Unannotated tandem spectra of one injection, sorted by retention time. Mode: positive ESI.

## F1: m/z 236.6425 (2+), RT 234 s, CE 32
389.2383 = 48
371.2283 = 118
260.1965 = 85
258.1454 = 82
240.1341 = 374
223.0622 = 55
222.1237 = 92
206.1154 = 53
185.0922 = 68
155.0816 = 49
130.1054 = 46
129.1023 = 999
86.0964 = 206
84.0808 = 333
84.0445 = 759
74.0601 = 65
58.0654 = 65
56.0498 = 468

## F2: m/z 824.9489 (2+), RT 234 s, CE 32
1122.6204 = 46
985.5580 = 67
857.4598 = 57
824.9490 = 999
816.4384 = 34
756.9109 = 58
756.4203 = 104
561.8093 = 34
527.2743 = 35
414.1978 = 105
343.1606 = 122
266.1614 = 70
229.1181 = 88
201.1233 = 198
186.0880 = 37
158.0924 = 41
156.0768 = 57
129.1022 = 137

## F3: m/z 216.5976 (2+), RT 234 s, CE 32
208.0870 = 166
203.0175 = 169
202.9648 = 999
186.9687 = 622
186.0929 = 252
185.0080 = 123
174.9348 = 253
173.9846 = 146
160.9175 = 222
156.0785 = 582
130.0679 = 156
130.0490 = 150
116.0708 = 414
110.0719 = 256
91.0548 = 216
84.0447 = 423
74.0606 = 119
60.0446 = 189

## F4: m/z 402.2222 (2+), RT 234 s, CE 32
402.2226 = 999
346.1796 = 84
345.6804 = 345
287.1783 = 104
230.6329 = 63
222.6573 = 69
203.1030 = 60
175.1192 = 59
166.1140 = 58
129.1021 = 59
120.0811 = 98
110.0712 = 183
102.0550 = 55
86.0961 = 59
84.0805 = 54
84.0447 = 65
74.0602 = 143
70.0652 = 100

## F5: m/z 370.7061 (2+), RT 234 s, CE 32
370.7047 = 25
353.2175 = 41
335.2112 = 21
270.1802 = 29
258.1447 = 155
240.1342 = 534
223.1080 = 51
222.1237 = 124
195.1131 = 35
139.0865 = 37
132.1020 = 34
129.1023 = 999
110.0714 = 37
86.0964 = 72
84.0808 = 168
84.0446 = 26

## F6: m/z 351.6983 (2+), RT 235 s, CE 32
351.6981 = 999
343.1863 = 83
342.6925 = 102
313.1671 = 66
295.6571 = 98
295.1562 = 387
287.1790 = 102
286.6462 = 84
286.1513 = 84
222.6556 = 95
136.0759 = 76
129.1020 = 86
110.0714 = 305
102.0554 = 114
86.0965 = 130
84.0805 = 69
84.0445 = 242
70.0653 = 284

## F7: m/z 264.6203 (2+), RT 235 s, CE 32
371.1243 = 29
260.1971 = 66
251.6136 = 61
244.0144 = 36
243.1096 = 184
242.6077 = 999
234.5964 = 27
234.0948 = 114
233.6021 = 87
226.0022 = 108
214.0970 = 54
207.9907 = 37
197.0231 = 29
177.0607 = 35
132.1025 = 29
129.1021 = 29
86.0965 = 154
84.0808 = 108

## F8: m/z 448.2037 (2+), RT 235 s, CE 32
448.2032 = 48
430.1903 = 45
302.1350 = 50
234.1083 = 999
217.0817 = 200
216.0978 = 90
215.1025 = 157
199.0710 = 97
187.1078 = 430
170.0452 = 48
147.0765 = 451
142.0863 = 46
130.0500 = 170
127.0863 = 35
110.0716 = 46
105.0659 = 53
84.0443 = 33
72.0809 = 92

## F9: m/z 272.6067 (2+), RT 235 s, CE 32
369.0849 = 214
351.0746 = 281
312.0641 = 538
294.0539 = 237
284.0708 = 210
266.0579 = 136
251.0954 = 203
250.5937 = 999
242.0862 = 171
241.5880 = 500
240.0058 = 123
233.0751 = 138
232.5802 = 117
218.5844 = 231
190.0746 = 123
132.1020 = 255
86.0965 = 947
84.0809 = 367

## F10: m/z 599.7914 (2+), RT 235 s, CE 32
817.3954 = 103
636.3210 = 95
599.7919 = 844
591.2853 = 107
590.7875 = 102
526.2574 = 91
478.7321 = 101
478.2323 = 402
477.7309 = 825
396.1992 = 86
387.6928 = 82
387.1937 = 184
319.1399 = 153
235.1185 = 107
195.0863 = 110
129.1022 = 99
120.0808 = 173
110.0714 = 999

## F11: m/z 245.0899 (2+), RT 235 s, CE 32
389.2413 = 180
371.2328 = 248
260.1971 = 133
258.1461 = 98
243.1731 = 69
240.1334 = 505
236.6425 = 112
222.1241 = 103
206.1165 = 61
203.1047 = 67
147.1139 = 60
129.1024 = 999
86.0965 = 195
84.0809 = 305
84.0445 = 491
74.0601 = 700
58.0655 = 58
56.0499 = 322

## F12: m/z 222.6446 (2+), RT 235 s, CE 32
225.0429 = 258
209.0110 = 21
207.0325 = 90
120.0809 = 999

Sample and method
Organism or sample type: Homo sapiens
Mass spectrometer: Thermo Q Exactive HF-X Orbitrap
Study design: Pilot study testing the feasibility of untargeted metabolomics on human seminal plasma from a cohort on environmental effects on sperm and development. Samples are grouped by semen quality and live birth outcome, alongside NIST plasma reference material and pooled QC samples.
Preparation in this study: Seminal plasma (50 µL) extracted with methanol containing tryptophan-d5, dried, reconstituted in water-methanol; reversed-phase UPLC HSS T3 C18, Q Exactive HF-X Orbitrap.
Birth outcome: Not-live birth
Clinical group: low semen quality
Material: seminal plasma
Sample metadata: seminal quality: LSQ
Project: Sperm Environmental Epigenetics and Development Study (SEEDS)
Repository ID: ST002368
